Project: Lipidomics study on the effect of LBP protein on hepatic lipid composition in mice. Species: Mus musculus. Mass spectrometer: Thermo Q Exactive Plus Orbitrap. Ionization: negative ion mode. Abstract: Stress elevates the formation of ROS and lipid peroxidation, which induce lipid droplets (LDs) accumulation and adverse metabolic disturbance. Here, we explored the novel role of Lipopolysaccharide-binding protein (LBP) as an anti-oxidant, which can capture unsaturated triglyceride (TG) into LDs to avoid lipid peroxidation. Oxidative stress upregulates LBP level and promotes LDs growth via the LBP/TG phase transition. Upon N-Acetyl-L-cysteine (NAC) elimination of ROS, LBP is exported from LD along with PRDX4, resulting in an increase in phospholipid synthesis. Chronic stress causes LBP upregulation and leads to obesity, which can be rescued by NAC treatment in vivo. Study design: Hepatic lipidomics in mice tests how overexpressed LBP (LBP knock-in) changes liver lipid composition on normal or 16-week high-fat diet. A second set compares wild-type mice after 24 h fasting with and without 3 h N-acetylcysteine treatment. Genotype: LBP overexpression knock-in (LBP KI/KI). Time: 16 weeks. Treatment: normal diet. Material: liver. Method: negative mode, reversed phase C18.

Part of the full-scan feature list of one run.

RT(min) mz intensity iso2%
12.12 660.8203 7.0e4 -
12.12 466.8390 5.3e4 -
12.12 468.8322 4.8e4 -
12.12 730.8201 4.8e4 -
12.12 312.8735 4.6e4 -
12.12 662.8335 4.5e4 -
12.14 780.5871 1.1e5 -
12.14 686.8330 5.9e4 -
12.14 511.8496 4.8e4 -
12.14 636.8236 4.7e4 -
12.14 608.8880 4.2e4 -
12.14 704.8112 3.7e4 -
12.16 362.9385 1.9e5 -
12.16 724.8685 8.0e4 -
12.16 500.8493 4.9e4 -
12.16 469.1072 4.7e4 -
12.16 1484.9123 4.3e4 -
12.16 434.8594 4.1e4 -
12.16 364.8753 3.9e4 -
12.16 718.7825 3.8e4 -
12.16 464.8768 3.8e4 -
12.16 648.8499 3.7e4 -
12.19 254.7729 4.9e4 -
12.19 400.8449 4.4e4 -
12.19 414.8866 3.9e4 -
12.19 380.8606 3.7e4 -
12.21 646.8528 8.6e4 -
12.21 692.8517 7.8e4 -
12.21 706.4601 7.2e4 -
12.21 672.8557 6.4e4 -
12.21 714.8397 6.3e4 -
12.21 526.8639 5.9e4 -
12.21 776.8112 5.4e4 -
12.21 702.8080 5.1e4 -
12.21 492.8955 5.0e4 -
12.21 827.3863 4.3e4 -
12.21 698.7960 3.8e4 -
12.21 502.8470 3.8e4 -
12.23 510.8783 2.2e5 -
12.23 578.8660 1.5e5 -
